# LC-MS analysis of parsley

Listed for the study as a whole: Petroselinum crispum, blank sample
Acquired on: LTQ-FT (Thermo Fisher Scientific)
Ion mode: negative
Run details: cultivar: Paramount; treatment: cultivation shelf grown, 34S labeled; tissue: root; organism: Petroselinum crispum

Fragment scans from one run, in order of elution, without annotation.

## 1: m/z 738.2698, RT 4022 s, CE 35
Abundant: 720.3725,694.3579,662.2814,562.3751
Less abundant: 576.3386
Low abundance: 658.3919,608.7169,604.4378,602.4897,601.8690,544.3226,486.0142,436.1332,376.1750,358.1282

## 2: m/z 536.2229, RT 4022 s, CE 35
Abundant: 519.3574,501.2048,493.4429,491.3802,441.2936,309.0461,308.1239,291.1331,290.0755,254.1180
Less abundant: 509.1649,505.8057,490.2545,483.4939,457.4006,453.0956,407.1404,365.0998,273.2018,255.2052,184.9176,178.8750

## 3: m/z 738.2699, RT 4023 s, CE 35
Abundant: 720.3529,694.2486,662.3434,562.3575
Less abundant: 576.3363
Low abundance: 705.3204,688.3607,676.4254,664.5772,643.9791,634.2025,630.7776,626.3271,604.2573,602.3986,544.1818,500.4802,436.2260,358.1772

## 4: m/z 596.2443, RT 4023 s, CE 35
Abundant: 578.2687,323.1808,272.1724
Less abundant: 552.5299,313.3468,254.1623
Low abundance: 575.5198,568.2245,564.1501,549.7028,542.2953,521.4352,520.3720,508.6536,482.1596,467.3339,308.2006,291.2460,274.1396,263.0925,210.2263,179.1854

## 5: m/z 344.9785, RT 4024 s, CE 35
Abundant: 281.0629
Low abundance: 327.3031,309.2242,283.2351,258.1275

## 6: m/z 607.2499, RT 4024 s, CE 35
Abundant: 563.2854,562.3307,401.3270
Less abundant: 597.6771,589.3867,588.1797,565.2419,547.4236,508.0887,478.4412,432.3735,357.4047
Low abundance: 575.1486,571.7180,526.2903,463.4146,451.3870,411.1291,299.0991,270.0825,269.0013,205.0921

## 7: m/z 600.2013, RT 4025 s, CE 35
Abundant: 308.1604
Less abundant: 254.2114
Low abundance: 585.3782,582.3989,564.2491,558.0209,555.1895,552.0015,414.0292,271.9582

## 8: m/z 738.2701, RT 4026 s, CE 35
Abundant: 720.3969,694.3109,662.2583,562.3341
Less abundant: 576.3315,544.3535
Low abundance: 706.3284,658.4253,634.4471,602.3801,436.4061,376.2217

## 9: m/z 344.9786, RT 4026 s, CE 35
Abundant: 281.0552
Less abundant: 327.2679
Low abundance: 300.9418

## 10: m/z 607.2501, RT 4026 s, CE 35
Abundant: 401.2344
Less abundant: 588.3761,565.2848,563.3009,562.2402,547.0872
Low abundance: 589.4099,569.3116,508.2973,506.2449,489.2372,488.1457,478.1837,469.1092,458.6817,451.4046,433.4691,408.1130,392.2271,290.9729,270.1913,244.9947

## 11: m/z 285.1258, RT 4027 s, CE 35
Abundant: 267.0845,241.2361
Less abundant: 269.2452,265.2106,239.0337
Low abundance: 268.2187,257.3183,256.0906,253.2529,249.2400,244.0811,203.1710,169.0879,121.0466

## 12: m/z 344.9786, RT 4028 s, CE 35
Abundant: 281.0132
Low abundance: 327.3493,309.2063

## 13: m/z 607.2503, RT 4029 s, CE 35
Abundant: 401.2863
Less abundant: 589.2790,588.2581,565.3170,563.2835,562.2012,561.0847,547.1169,488.8912
Low abundance: 583.2429,570.5818,564.1135,545.5934,526.6175,484.9568,482.2063,460.6524,415.3514,413.4582,403.0190,385.3212,335.2061

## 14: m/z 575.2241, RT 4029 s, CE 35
Abundant: 457.3367,401.2656
Less abundant: 557.3277,513.4218,487.1022
Low abundance: 558.5331,556.5622,529.7364,528.3194,515.4220,503.4637,495.3036,489.5682,484.3891,472.1238,469.2819,443.1970,413.3943,357.4056,340.9354,337.3235,247.0246

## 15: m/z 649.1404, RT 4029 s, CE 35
Abundant: 630.9606,605.3163
Less abundant: 553.5218,487.4947,351.1106,318.0126,229.1501
Low abundance: 620.3592,603.1838,569.5737,536.9186,530.4036,517.0452,493.7792,471.5089,450.9777,434.7275,337.2963,329.0162,291.2545,281.1784,257.0411

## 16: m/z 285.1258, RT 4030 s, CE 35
Abundant: 267.1021,241.1905
Less abundant: 269.1976,268.1909,257.2671,230.1381,201.2032,173.1917
Low abundance: 249.1356,245.1837,239.2382,225.2321,217.1735,213.1244,195.0348,185.2216,179.1820,171.1560,155.0498,126.0575,96.9546

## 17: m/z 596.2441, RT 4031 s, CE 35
Abundant: 324.3035,323.1840,272.1306
Less abundant: 579.2756,578.1092,553.1949,273.1684,254.0493
Low abundance: 554.0815,552.1609,551.1285,535.1323,521.2743,520.3929,496.5468,467.2394,309.3141,291.2017,255.2214,225.1243,192.9081,178.9045

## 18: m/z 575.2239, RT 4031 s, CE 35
Abundant: 457.1782,401.3011
Less abundant: 557.2256,531.1354,513.2158,413.2735,398.4371
Low abundance: 558.1376,548.1371,538.8585,532.0988,487.4362,485.0144,478.7654,466.0049,453.1778,451.3547,448.6592,431.2358,425.2038,422.2521,365.0662

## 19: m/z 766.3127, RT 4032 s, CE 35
Abundant: 722.3970,524.2010
Less abundant: 748.3817,506.1790,488.3619,470.1661
Low abundance: 736.3367,723.0335,714.5875,704.5612,674.3959,668.5090,643.8054,574.0993,508.2673,476.0234,452.1821,434.2153,395.1907,311.0171,290.2336,253.9686

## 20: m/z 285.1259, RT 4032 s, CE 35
Abundant: 267.1196,241.2714
Less abundant: 269.2155,268.1782,249.2949,239.1810,225.2558,223.0761,180.9662
Low abundance: 271.2810,255.1197,243.0450,230.1601,227.0894,215.2315,213.2071,195.2078,170.0863,164.8183,117.0738,109.0626,102.9102

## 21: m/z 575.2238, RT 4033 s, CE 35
Abundant: 457.3021,401.2214
Less abundant: 557.2682,531.1581,515.0248,413.4677,395.2123
Low abundance: 575.2184,513.4216,512.7999,495.1526,488.5773,487.2302,453.3846,439.3108,429.0934,423.1643,403.3495,383.4534,377.1301,357.2896,259.1685

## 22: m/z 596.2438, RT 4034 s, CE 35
Abundant: 579.2455,324.3401,323.1602,273.1612,272.1642
Less abundant: 578.1863,254.9962,254.1251
Low abundance: 576.4617,553.4538,552.3621,499.4484,468.2366,294.1646,292.3627,291.1869,290.0694,271.3184,253.0195,211.1936,210.0353,179.0951

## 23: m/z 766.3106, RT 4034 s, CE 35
Abundant: 722.3994,524.2975
Less abundant: 506.2147,488.3843,470.2673
Low abundance: 747.9958,730.5239,720.2575,712.7464,704.4554,693.9006,686.2718,668.4807,601.9773,532.2469,522.4294,496.6776,426.3807,377.3810,290.0620,254.1451,251.2050

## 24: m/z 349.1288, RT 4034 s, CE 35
Abundant: 331.3680,330.2780,321.2474,314.1374,259.0436,214.1249,201.0265,187.2208,99.0229
Less abundant: 312.3448,303.0759,289.1540,287.2484,286.3313,282.9253,277.0581,275.1230,255.3126,249.1755,229.1191,225.0446,148.0353

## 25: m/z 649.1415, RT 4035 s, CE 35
Abundant: 631.5662,627.1747,605.2880
Less abundant: 633.6982,628.6805,603.7197,603.0890,573.4000,561.1677,553.6493,531.5093,529.6509,511.4266,506.1602,472.4566,375.9139,336.1476
Low abundance: 617.0399,580.8566,425.1817,420.1074,308.1599

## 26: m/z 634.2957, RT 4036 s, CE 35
Abundant: 272.1726,254.1293
Less abundant: 361.2527
Low abundance: 615.8585,610.9464,590.3831,505.2363,489.9268,308.1723,273.3053,210.1502,179.1177

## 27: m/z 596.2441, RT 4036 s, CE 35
Abundant: 324.2004,323.1775,272.0487,254.1075
Less abundant: 579.2210,578.2119,273.0585,210.0031
Low abundance: 580.2291,564.1157,554.9888,553.4505,550.6557,547.0765,535.4028,529.4969,509.5529,427.8565,391.4517,255.0416,180.1217,179.1040

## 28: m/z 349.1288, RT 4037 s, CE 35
Abundant: 331.3208,330.2088,303.1755,201.0883,186.9787,104.9809,98.8753
Less abundant: 315.1605,305.1743,287.2467,286.2015,259.0722,232.2904,228.9233,214.0907,209.8627,205.0253
Low abundance: 269.9965,263.9286,259.9742,193.2192,164.9706

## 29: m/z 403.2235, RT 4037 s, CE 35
Abundant: 359.2725
Less abundant: 357.1704
Low abundance: 385.2497,367.4057,339.3504,274.2117,257.2710,231.1615,205.1313,153.0850

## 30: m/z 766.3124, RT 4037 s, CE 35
Abundant: 722.5377,524.2772
Less abundant: 748.2059,730.6448,728.2238,506.2704,476.1732
Low abundance: 721.8683,720.0950,712.8658,703.8732,694.4177,686.0384,674.3851,577.4724,550.6551,488.2919,452.0890,359.4066,344.2678,341.2371,289.9770

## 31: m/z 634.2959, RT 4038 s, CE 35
Abundant: 361.3757,272.1010,254.0585
Low abundance: 616.4697,360.6534,310.0771,308.1085,273.1219,210.1419,179.0858

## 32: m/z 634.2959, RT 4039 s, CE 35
Abundant: 273.0931,272.0714,254.1501
Less abundant: 362.2576,361.2987,255.1615
Low abundance: 617.4875,616.5951,593.3464,543.4741,505.2773,308.1444,299.0365,210.1809,179.0545

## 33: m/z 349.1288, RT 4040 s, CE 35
Abundant: 331.3257,330.2653,321.1474,313.9576,305.0603,304.3621,201.1060,98.9445
Less abundant: 319.2753,312.2651,303.3169,273.3328,270.8281,270.1660,265.1716,262.1794,253.2788,217.1873,187.0806
Low abundance: 334.3089,252.1105,204.9084

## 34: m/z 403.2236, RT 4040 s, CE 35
Abundant: 359.3438
Low abundance: 385.3622,357.1952,341.3390,339.3144,276.2177,257.1808,247.2895,205.2170,152.9594

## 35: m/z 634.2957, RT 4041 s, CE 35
Abundant: 361.3569,272.1652,254.1110
Low abundance: 616.1690,505.2353,308.1131,273.1329,210.0415,179.1248

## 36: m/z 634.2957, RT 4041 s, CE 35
Abundant: 361.2802,272.0927,254.1421
Less abundant: 362.3516,273.1091
Low abundance: 617.2761,616.1683,308.1026,255.1307,210.1674,178.9765

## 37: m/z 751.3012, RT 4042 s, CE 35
Abundant: 509.2241
Less abundant: 707.3589,491.2372,473.1227,455.2490
Low abundance: 733.3307,732.6030,704.7238,671.5048,663.2800,629.8610,520.2950,449.3412,413.1873,380.1773,344.3697,257.0543,239.2472,233.0822

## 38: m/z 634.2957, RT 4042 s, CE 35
Abundant: 363.3306,274.1820,273.1007,272.0811,255.1499,254.0989
Less abundant: 617.6065,361.3915,308.1387,256.1334,211.0788,210.1817,178.8195
Low abundance: 592.1808,590.2407,507.3151,506.3068,445.4723,378.3675,309.1113,197.2347,179.9962

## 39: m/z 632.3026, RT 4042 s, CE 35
Abundant: 359.3013,272.1127,254.1578
Less abundant: 614.1271
Low abundance: 564.2144,548.0951,503.3105,498.4576,307.9711,306.2293,210.1265,179.1753

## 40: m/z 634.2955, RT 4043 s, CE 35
Abundant: 272.0979,254.0823
Less abundant: 362.3265,361.2441,273.1577
Low abundance: 616.2261,308.0624,255.1994,210.0997,179.0824

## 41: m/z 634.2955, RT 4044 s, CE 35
Abundant: 363.3819,362.3209,274.1638,273.1072,272.1150,254.1526
Less abundant: 617.9056,361.3261,308.1185,256.0749,255.1660,212.0008,210.2135
Low abundance: 618.5190,594.2576,591.9849,590.0865,540.2410,289.1390,236.0470,211.1154,179.1130

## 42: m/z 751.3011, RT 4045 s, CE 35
Abundant: 509.3260
Less abundant: 733.2832,707.4283,508.7191,491.3570,455.0955,380.1263
Low abundance: 715.3297,704.7430,688.7934,671.2288,622.3694,578.3429,490.6577,473.3394,437.2189,362.1765,344.3260,326.0949,308.0901,256.9316,233.0884

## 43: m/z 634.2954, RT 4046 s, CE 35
Abundant: 274.1729,273.1346,272.0603,254.0952
Less abundant: 618.4141,363.3969,362.2837,361.3630,256.1635,255.0722,210.0375
Low abundance: 590.3119,506.7895,504.9813,377.9641,370.3610,309.1753,211.1172,180.0714,179.0371

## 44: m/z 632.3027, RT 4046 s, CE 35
Abundant: 359.3127,272.1707
Less abundant: 614.3145,306.1980,254.1140,210.1180
Low abundance: 614.9282,606.0423,598.7815,597.9687,596.1310,574.2383,493.0137,484.2090,426.8663,220.1583

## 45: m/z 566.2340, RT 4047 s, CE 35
Abundant: 308.1460,306.0692,272.1455
Less abundant: 548.6599,547.4821,546.5847,530.0914,522.1654,520.3233,503.7580,496.2003,470.3932,468.4409,464.2326,437.2217,429.2265,323.9273,313.1422,271.1443,270.0605,254.0965,217.0156

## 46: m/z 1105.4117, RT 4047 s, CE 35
Abundant: 1087.3890,1057.4891,963.3864,909.4142
Less abundant: 1069.4974,1056.8630,1039.4116,945.5157,929.3114,923.4979,911.3649,908.8020,891.3711,861.4594,713.4530
Low abundance: 1068.8462,1009.4845,907.5677,893.4109,881.3882,875.2839,725.3191

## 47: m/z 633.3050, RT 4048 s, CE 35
Abundant: 272.1491,254.1026
Less abundant: 359.3364,273.2458
Low abundance: 619.7444,618.8658,614.5473,601.8151,434.0304,360.1823,306.1067,210.2316,178.9961

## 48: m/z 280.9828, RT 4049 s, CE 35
Abundant: 265.1997,263.1719,237.0688,234.9335,205.2137
Less abundant: 238.1667,218.2303,167.0187,131.0330
Low abundance: 223.9399,219.1978,203.0081

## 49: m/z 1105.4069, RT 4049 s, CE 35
Abundant: 1087.4481,1057.3752,963.1749,909.4193
Less abundant: 1086.7915,1069.4641,1039.3533,945.2500,929.2732,911.2950,891.4402,861.4957,725.3647
Low abundance: 1009.5593,923.3403,915.5073,908.5918,907.6016,905.3732,881.1410,767.4522,713.4134

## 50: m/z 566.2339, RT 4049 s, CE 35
Abundant: 548.2475,522.3875,470.3999,469.2562,434.4153,409.2997,308.2262,306.1285
Less abundant: 538.5076,535.3292,534.3832,530.2310,520.5245,519.7202,506.4358,428.7946,417.1066,396.1824,393.3440,290.0967,272.2292,253.9843

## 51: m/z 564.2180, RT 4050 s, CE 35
Abundant: 545.9969,520.3223,432.2914,270.1212,269.1016
Less abundant: 527.9185,484.2134,444.0508,416.4550,304.2452,291.2735,272.2220
Low abundance: 550.2017,546.5970,517.7567,510.3551,466.0499,419.2758,409.3658,311.2395,308.0201,179.1738

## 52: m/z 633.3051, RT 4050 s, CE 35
Abundant: 272.0379,254.1044
Less abundant: 619.6535,616.1411,590.1999,587.3885,465.3547,363.3206,273.1573,210.0146
Low abundance: 618.3023,588.3275,511.1973,504.2795,495.1037,407.4691,358.0367,306.2859,227.9791,185.2085,181.0004

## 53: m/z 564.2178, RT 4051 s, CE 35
Abundant: 546.1468,520.2743,432.1666,270.2036,269.0852
Less abundant: 557.0408,536.4088,518.0146,469.3436,433.4192,420.2556,414.1979,383.2761,272.1275,254.1714
Low abundance: 519.0242,484.0037,444.1217,442.7545,312.1179,308.1482,291.3036

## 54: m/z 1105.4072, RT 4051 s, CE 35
Abundant: 1087.3254,1057.3629,963.3557,909.4009
Less abundant: 1069.4287,1039.4401,1009.4658,945.2522,908.6307,891.3799,861.4238,725.3267,713.4031
Low abundance: 929.4257,923.4532,911.3741,905.4791,881.3750,875.5674,733.1504,712.4767,711.6968

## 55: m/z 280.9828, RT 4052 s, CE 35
Abundant: 265.1500,263.2779,237.1463,235.0639
Less abundant: 277.0637,262.2451,219.0594,211.1069,204.9352,152.1446,130.9029
Low abundance: 253.2536,240.9046,236.0437,221.2532,210.2374,171.0069,155.1596,138.8478,118.9964

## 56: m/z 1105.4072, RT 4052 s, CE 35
Abundant: 1088.4417,1087.4891,1058.3683,1057.5439,964.3508
Less abundant: 1070.3463,1040.5767,963.3253,910.5055,909.4407,892.3807,882.4735,861.4712,726.4197
Low abundance: 1069.5325,1009.7278,930.3467,916.4397,912.5499,891.4407,862.5166,713.4717

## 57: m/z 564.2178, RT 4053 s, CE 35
Abundant: 548.4138,469.5302,324.1286,307.9982,306.1373
Less abundant: 557.4236,545.4732,523.4520,520.2663,512.2748,504.2255,502.7287,478.1824,468.1637,428.1436,360.3173,271.9753,270.1716,254.1118,225.0437,208.0787,197.1990

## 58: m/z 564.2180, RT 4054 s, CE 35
Abundant: 546.3295,520.2183,270.1469,269.0679
Less abundant: 545.5434,528.2477,484.3183,440.2607,432.2844,431.3835,311.0269,175.9940
Low abundance: 535.3256,499.5797,469.4937,416.3708,409.4904,397.4453,376.2244,306.2297,272.2307,192.8379

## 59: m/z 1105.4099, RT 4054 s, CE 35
Abundant: 1088.3727,1087.3999,1058.4012,1057.3333
Less abundant: 1070.2029,1040.3970,964.3969,963.2856,924.3873,910.3243,909.3491,908.5121,892.4258,862.4194
Low abundance: 1039.4789,1010.3323,930.4156,923.3029,891.6566,726.3867,725.3647,714.2836

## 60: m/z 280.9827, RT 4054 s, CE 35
Abundant: 265.1173,263.0742,237.2134,235.0327
Less abundant: 253.1132,239.1976,219.1718,209.1301,205.2508,193.2061,165.0543,162.0930,154.9952
Low abundance: 249.1161,240.9138,233.9842,208.0554,188.9915,176.9337,151.9265,130.9082,98.0301
